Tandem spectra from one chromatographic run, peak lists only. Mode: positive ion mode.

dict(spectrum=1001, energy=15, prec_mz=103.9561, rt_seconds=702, peakList={93.971: 100})

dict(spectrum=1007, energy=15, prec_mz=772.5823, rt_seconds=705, peakList={86.097: 7, 125.001: 5, 184.074: 100, 185.078: 7, 207.031: 3, 223.065: 5, 267.000: 10, 281.052: 14, 341.018: 13, 355.069: 28, 371.102: 7, 383.329: 5, 384.333: 2, 391.212: 7, 405.185: 4, 429.086: 10, 445.119: 10, 503.109: 3, 512.350: 2, 629.912: 2, 697.314: 3, 772.582: 35})

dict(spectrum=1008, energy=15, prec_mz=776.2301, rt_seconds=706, peakList={147.066: 10, 149.045: 6, 207.033: 15, 223.065: 17, 266.998: 35, 268.000: 12, 281.052: 62, 282.051: 24, 285.010: 6, 341.018: 46, 342.017: 17, 343.014: 7, 355.070: 100, 356.071: 31, 357.068: 19, 371.096: 7, 371.103: 9, 383.332: 6, 429.089: 20, 430.086: 11, 431.089: 7, 445.119: 9})

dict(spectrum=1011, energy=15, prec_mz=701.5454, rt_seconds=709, peakList={89.060: 2, 147.117: 2, 184.072: 9, 203.180: 2, 327.080: 2, 333.202: 52, 334.205: 6, 335.221: 4, 351.718: 2, 369.351: 6, 383.139: 6, 396.085: 2, 439.202: 10, 440.205: 2, 495.265: 38, 496.271: 6, 551.328: 21, 607.386: 21, 626.365: 1, 663.452: 25, 664.461: 2, 701.544: 100})

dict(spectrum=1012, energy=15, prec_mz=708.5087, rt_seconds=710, peakList={327.078: 9, 328.081: 2, 383.139: 17, 383.332: 3, 384.142: 5, 439.202: 41, 440.205: 13, 441.208: 3, 495.265: 100, 496.268: 35, 497.264: 2, 497.273: 4, 551.327: 57, 552.331: 23, 553.328: 2, 607.389: 55, 608.393: 23, 609.394: 3, 663.451: 66, 664.455: 39, 665.460: 8, 708.510: 16})

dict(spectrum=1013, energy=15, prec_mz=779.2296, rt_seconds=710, peakList={207.035: 16, 209.029: 16, 266.999: 48, 267.999: 17, 268.995: 14, 269.002: 16, 281.052: 45, 282.052: 37, 283.049: 55, 341.018: 51, 342.017: 38, 343.014: 46, 355.069: 78, 356.070: 67, 357.069: 100, 358.068: 27, 371.099: 19, 372.100: 15, 373.098: 26, 429.087: 14, 430.088: 13, 431.086: 31})

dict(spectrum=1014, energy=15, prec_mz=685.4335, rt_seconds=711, peakList={89.061: 1, 281.054: 1, 355.070: 1, 383.243: 1, 685.434: 100})

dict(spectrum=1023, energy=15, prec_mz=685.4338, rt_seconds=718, peakList={685.434: 100})

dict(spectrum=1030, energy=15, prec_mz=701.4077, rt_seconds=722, peakList={125.000: 2, 184.075: 17, 232.141: 1, 317.213: 2, 330.187: 1, 333.167: 2, 333.204: 19, 334.205: 3, 335.219: 6, 341.021: 2, 383.145: 6, 384.335: 2, 439.204: 13, 495.265: 31, 496.269: 2, 551.327: 17, 607.392: 22, 643.507: 4, 644.512: 1, 663.450: 33, 664.458: 2, 701.408: 100})

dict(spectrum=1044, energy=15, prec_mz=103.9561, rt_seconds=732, peakList={64.752: 54, 73.240: 100})

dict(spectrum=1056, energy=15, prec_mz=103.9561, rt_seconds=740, peakList={54.333: 100})

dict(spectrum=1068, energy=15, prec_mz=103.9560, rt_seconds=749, peakList={69.353: 100})

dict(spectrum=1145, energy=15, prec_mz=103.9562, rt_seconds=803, peakList={63.888: 20, 64.894: 100, 68.007: 36, 93.056: 34})

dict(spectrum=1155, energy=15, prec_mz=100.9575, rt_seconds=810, peakList={52.543: 20, 57.651: 100, 59.144: 20, 60.487: 16, 65.829: 16, 70.242: 12, 74.907: 19, 77.432: 17, 84.533: 34, 88.236: 12, 97.960: 26})

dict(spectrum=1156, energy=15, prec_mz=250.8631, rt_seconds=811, peakList={66.916: 31, 109.969: 57, 118.922: 52, 126.980: 55, 137.946: 42, 137.964: 50, 140.902: 41, 151.865: 48, 152.953: 51, 153.880: 53, 155.037: 67, 168.908: 38, 168.921: 42, 171.876: 32, 172.863: 51, 173.874: 55, 174.909: 32, 185.870: 40, 188.906: 100, 190.909: 46, 213.892: 37, 230.825: 88})

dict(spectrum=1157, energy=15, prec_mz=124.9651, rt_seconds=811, peakList={50.031: 100, 63.888: 46, 83.058: 73, 84.958: 61})

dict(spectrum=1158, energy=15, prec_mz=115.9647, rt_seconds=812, peakList={60.056: 52, 98.964: 100, 103.061: 100, 108.953: 65})

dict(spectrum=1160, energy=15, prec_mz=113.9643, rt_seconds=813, peakList={50.904: 4, 53.926: 4, 54.945: 6, 55.903: 12, 57.020: 19, 57.925: 7, 59.944: 4, 63.057: 5, 65.991: 7, 69.898: 14, 71.975: 15, 72.995: 14, 78.022: 4, 78.078: 100, 78.981: 9, 87.991: 6, 92.999: 7, 96.070: 4, 97.860: 8, 100.993: 5, 111.846: 5, 112.141: 6})

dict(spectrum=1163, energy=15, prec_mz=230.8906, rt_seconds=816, peakList={56.943: 16, 72.938: 29, 74.935: 17, 82.053: 17, 107.062: 12, 130.897: 15, 130.904: 17, 132.906: 37, 134.894: 100, 137.062: 24, 137.964: 19, 148.086: 17, 148.910: 37, 149.908: 63, 150.911: 19, 152.904: 67, 153.121: 16, 157.963: 22, 158.915: 14, 168.924: 27, 189.110: 13, 212.803: 14})

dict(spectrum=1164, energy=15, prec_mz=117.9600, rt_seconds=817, peakList={90.049: 100, 113.965: 38})

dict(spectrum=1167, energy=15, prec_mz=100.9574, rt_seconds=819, peakList={69.835: 100, 70.902: 36, 72.836: 38, 76.240: 51, 77.386: 54, 97.643: 41})

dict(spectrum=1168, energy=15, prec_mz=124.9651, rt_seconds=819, peakList={58.269: 57, 63.285: 100, 109.973: 83, 112.075: 47})

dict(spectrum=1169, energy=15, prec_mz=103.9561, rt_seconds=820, peakList={50.543: 45, 72.343: 100, 76.815: 42, 77.691: 42, 81.763: 45, 84.765: 67})

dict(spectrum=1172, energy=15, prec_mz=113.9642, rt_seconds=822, peakList={52.932: 35, 52.975: 35, 53.955: 38, 58.071: 28, 59.013: 36, 59.018: 24, 60.006: 34, 65.009: 30, 70.995: 20, 72.065: 35, 72.936: 20, 74.086: 21, 74.094: 33, 75.909: 57, 76.030: 100, 77.082: 33, 79.013: 35, 82.885: 40, 97.969: 21, 103.859: 21, 104.137: 35, 109.089: 21})

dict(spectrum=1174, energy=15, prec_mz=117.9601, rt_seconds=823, peakList={65.943: 28, 83.453: 34, 85.837: 100})

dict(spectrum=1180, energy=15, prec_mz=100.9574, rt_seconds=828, peakList={56.545: 15, 63.347: 20, 66.923: 100, 67.827: 28, 83.801: 26, 94.339: 19})

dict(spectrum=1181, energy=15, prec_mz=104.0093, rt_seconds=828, peakList={76.254: 100, 81.251: 29, 82.549: 45, 87.064: 29})

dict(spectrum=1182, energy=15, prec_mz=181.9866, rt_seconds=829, peakList={56.943: 5, 72.937: 6, 81.950: 13, 85.946: 4, 97.101: 14, 97.969: 55, 98.963: 100, 100.957: 48, 101.964: 11, 113.962: 19, 123.897: 7, 126.899: 15, 127.894: 5, 128.896: 5, 139.989: 9, 140.962: 7, 141.956: 6, 141.982: 18, 177.881: 6})

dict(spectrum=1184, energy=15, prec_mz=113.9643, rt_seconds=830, peakList={53.984: 57, 64.882: 57, 66.069: 29, 71.946: 36, 73.944: 77, 75.052: 28, 77.912: 41, 81.102: 44, 90.038: 23, 97.895: 100})

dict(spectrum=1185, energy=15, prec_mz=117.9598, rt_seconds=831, peakList={55.902: 41, 65.927: 44, 91.033: 100})

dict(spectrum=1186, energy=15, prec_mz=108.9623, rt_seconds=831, peakList={84.945: 78, 97.952: 60, 98.960: 97, 98.964: 100})

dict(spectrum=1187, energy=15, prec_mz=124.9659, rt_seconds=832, peakList={78.053: 30, 86.638: 30, 98.961: 32, 109.081: 100})

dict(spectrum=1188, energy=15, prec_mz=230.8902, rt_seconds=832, peakList={118.919: 25, 130.900: 40, 130.910: 19, 132.904: 57, 134.894: 100, 134.906: 18, 134.910: 21, 148.909: 78, 149.908: 25, 149.967: 47, 150.914: 78, 152.905: 57, 162.970: 24, 165.922: 28, 172.914: 31, 173.931: 17, 188.074: 22, 191.940: 28, 192.073: 26, 202.084: 33, 212.913: 21, 216.834: 21})

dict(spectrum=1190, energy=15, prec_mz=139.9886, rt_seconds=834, peakList={50.006: 12, 54.037: 17, 54.956: 10, 64.945: 14, 66.902: 13, 66.994: 16, 96.080: 10, 98.962: 100, 99.982: 15, 102.012: 36, 102.016: 23, 109.918: 24, 117.850: 17, 117.864: 19, 118.968: 10, 120.129: 13, 122.137: 31, 138.151: 15})

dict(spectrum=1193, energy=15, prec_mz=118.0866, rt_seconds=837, peakList={93.046: 100, 118.087: 100})

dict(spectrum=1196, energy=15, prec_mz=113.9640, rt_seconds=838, peakList={65.898: 98, 69.983: 62, 74.068: 36, 74.086: 61, 76.957: 77, 77.039: 75, 84.957: 72, 92.051: 59, 95.064: 100})

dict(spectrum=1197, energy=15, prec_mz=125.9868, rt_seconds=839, peakList={56.197: 21, 74.886: 73, 79.346: 100, 81.998: 66, 93.189: 32, 96.191: 25, 114.067: 39})

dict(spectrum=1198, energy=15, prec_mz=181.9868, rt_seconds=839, peakList={56.943: 24, 57.936: 13, 69.952: 20, 97.969: 100, 98.961: 93, 99.965: 17, 99.969: 13, 100.917: 25, 100.931: 31, 100.935: 15, 100.954: 10, 101.029: 18, 119.906: 14, 122.949: 25, 122.972: 18, 124.962: 11, 132.900: 36, 140.899: 8, 154.065: 12, 162.875: 18})

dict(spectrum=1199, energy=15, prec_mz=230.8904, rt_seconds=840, peakList={130.898: 16, 130.907: 31, 130.916: 25, 132.898: 24, 132.904: 100, 133.897: 23, 133.905: 18, 134.894: 88, 148.909: 22, 148.914: 32, 150.916: 94, 152.903: 34, 166.921: 41, 168.924: 41, 172.935: 15, 173.925: 29, 174.125: 18, 175.920: 49, 191.943: 23, 193.928: 24, 195.905: 18, 214.824: 18})

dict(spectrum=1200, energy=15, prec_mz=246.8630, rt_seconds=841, peakList={68.934: 8, 97.937: 13, 116.923: 9, 132.905: 39, 144.917: 32, 147.899: 7, 149.868: 8, 149.909: 100, 150.907: 35, 150.916: 16, 150.929: 8, 151.919: 10, 165.903: 11, 167.860: 10, 167.916: 62, 168.929: 23, 172.923: 10, 176.805: 11, 190.929: 31, 206.956: 9, 209.088: 12, 220.942: 8})

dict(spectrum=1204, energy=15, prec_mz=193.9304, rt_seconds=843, peakList={72.939: 23, 106.954: 8, 112.992: 13, 113.965: 100, 114.122: 5, 118.922: 7, 118.964: 4, 120.954: 5, 123.896: 4, 124.894: 4, 124.967: 8, 133.907: 11, 136.931: 15, 137.938: 6, 141.106: 8, 152.907: 4, 156.972: 4, 161.025: 11, 166.074: 6})

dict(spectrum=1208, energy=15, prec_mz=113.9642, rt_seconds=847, peakList={52.030: 25, 64.024: 53, 68.889: 33, 72.924: 39, 76.893: 67, 79.986: 62, 87.877: 65, 88.984: 100, 91.041: 19, 92.930: 47, 100.915: 22, 110.070: 49, 111.971: 26})

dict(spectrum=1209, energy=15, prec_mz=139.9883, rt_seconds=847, peakList={83.220: 80, 98.964: 100, 132.172: 23})

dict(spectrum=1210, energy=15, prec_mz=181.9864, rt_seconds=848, peakList={84.959: 18, 84.963: 13, 96.939: 19, 97.969: 100, 98.961: 69, 100.958: 39, 105.005: 7, 117.057: 12, 122.951: 22, 126.899: 8, 134.891: 12, 134.992: 19, 143.903: 24, 167.076: 18, 180.189: 8})

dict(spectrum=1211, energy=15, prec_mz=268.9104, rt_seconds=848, peakList={70.066: 44, 72.939: 29, 112.899: 37, 124.878: 49, 128.897: 38, 132.940: 79, 134.893: 32, 136.904: 45, 136.936: 45, 140.917: 30, 153.070: 36, 154.863: 28, 156.890: 100, 158.886: 37, 162.977: 40, 166.935: 29, 176.988: 67, 186.884: 30, 192.872: 38, 212.946: 42, 226.919: 27, 228.893: 48})

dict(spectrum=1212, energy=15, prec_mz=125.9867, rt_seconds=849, peakList={53.731: 78, 62.134: 100, 78.564: 59, 120.529: 56})

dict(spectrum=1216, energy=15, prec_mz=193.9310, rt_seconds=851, peakList={72.936: 37, 72.939: 42, 107.048: 24, 107.052: 20, 109.959: 19, 112.973: 36, 113.964: 89, 118.920: 63, 118.998: 25, 120.954: 100, 132.904: 26, 136.880: 59, 136.903: 22, 136.931: 74, 139.055: 28, 146.193: 38, 148.130: 27, 151.935: 41, 152.902: 49, 167.101: 25, 175.925: 23, 182.930: 43})

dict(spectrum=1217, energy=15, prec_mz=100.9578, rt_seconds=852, peakList={78.622: 100})

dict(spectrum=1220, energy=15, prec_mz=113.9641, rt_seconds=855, peakList={52.025: 48, 62.894: 100, 83.015: 56, 91.942: 68, 102.121: 81})

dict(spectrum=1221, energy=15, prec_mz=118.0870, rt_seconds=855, peakList={70.788: 25, 75.195: 22, 89.569: 12, 90.980: 100, 92.050: 12, 98.335: 12, 118.088: 23})

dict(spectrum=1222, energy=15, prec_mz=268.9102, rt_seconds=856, peakList={86.994: 61, 113.964: 84, 114.917: 50, 132.905: 55, 133.910: 61, 148.898: 53, 150.914: 61, 155.894: 52, 164.032: 57, 165.926: 96, 167.916: 77, 168.917: 79, 171.887: 82, 172.085: 100, 189.922: 50, 192.873: 66, 202.852: 55, 210.880: 61, 216.944: 61, 226.885: 68, 229.109: 66, 230.893: 77})

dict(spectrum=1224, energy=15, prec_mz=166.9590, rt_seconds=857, peakList={83.929: 38, 84.933: 58, 93.061: 100, 94.000: 92, 97.971: 95, 109.968: 62})

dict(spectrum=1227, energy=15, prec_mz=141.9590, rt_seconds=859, peakList={98.061: 62, 100.956: 100, 102.013: 54, 102.954: 38, 135.880: 39})

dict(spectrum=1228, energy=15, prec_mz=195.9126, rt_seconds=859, peakList={72.937: 20, 74.937: 32, 84.961: 22, 89.942: 16, 113.965: 65, 120.952: 27, 120.956: 45, 122.950: 42, 123.987: 35, 124.148: 22, 124.904: 22, 126.901: 26, 126.907: 12, 136.933: 100, 138.962: 32, 138.967: 18, 150.923: 19, 155.974: 12, 158.970: 40, 162.974: 30, 176.982: 19, 181.209: 44})

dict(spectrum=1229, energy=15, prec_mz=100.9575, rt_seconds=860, peakList={88.555: 100})

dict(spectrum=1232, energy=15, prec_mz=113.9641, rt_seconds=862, peakList={63.896: 71, 74.080: 31, 78.938: 62, 94.111: 62, 100.884: 100, 106.119: 36, 112.053: 69})

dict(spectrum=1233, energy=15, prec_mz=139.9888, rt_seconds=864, peakList={84.959: 53, 98.960: 72, 100.960: 35, 112.113: 65, 129.899: 56, 130.170: 100})

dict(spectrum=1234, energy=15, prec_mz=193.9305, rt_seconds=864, peakList={60.988: 9, 70.958: 6, 72.938: 16, 97.934: 10, 107.048: 11, 112.966: 18, 113.965: 7, 114.861: 6, 114.968: 7, 118.921: 100, 125.966: 8, 130.955: 10, 134.896: 27, 136.045: 6, 136.931: 20, 150.909: 11, 156.974: 24, 158.893: 9, 171.925: 11})

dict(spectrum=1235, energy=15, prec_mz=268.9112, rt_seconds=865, peakList={111.891: 43, 112.942: 33, 132.905: 34, 139.919: 43, 143.047: 35, 145.087: 35, 146.076: 40, 148.898: 39, 156.973: 39, 164.927: 100, 172.861: 47, 180.909: 47, 182.935: 81, 187.865: 60, 192.887: 60, 194.918: 40, 195.801: 31, 208.853: 47, 212.941: 40, 227.903: 43, 231.847: 48, 258.298: 79})

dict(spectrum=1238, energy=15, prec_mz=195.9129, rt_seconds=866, peakList={72.911: 44, 72.937: 63, 75.098: 35, 79.056: 77, 96.060: 46, 100.913: 37, 106.899: 80, 107.903: 49, 113.966: 87, 118.922: 41, 127.966: 36, 129.108: 46, 134.101: 89, 135.846: 96, 140.958: 60, 145.064: 93, 145.922: 100, 157.860: 49, 167.032: 37, 181.079: 46, 188.912: 90, 193.802: 53})

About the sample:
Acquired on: Waters SYNAPT G2-S
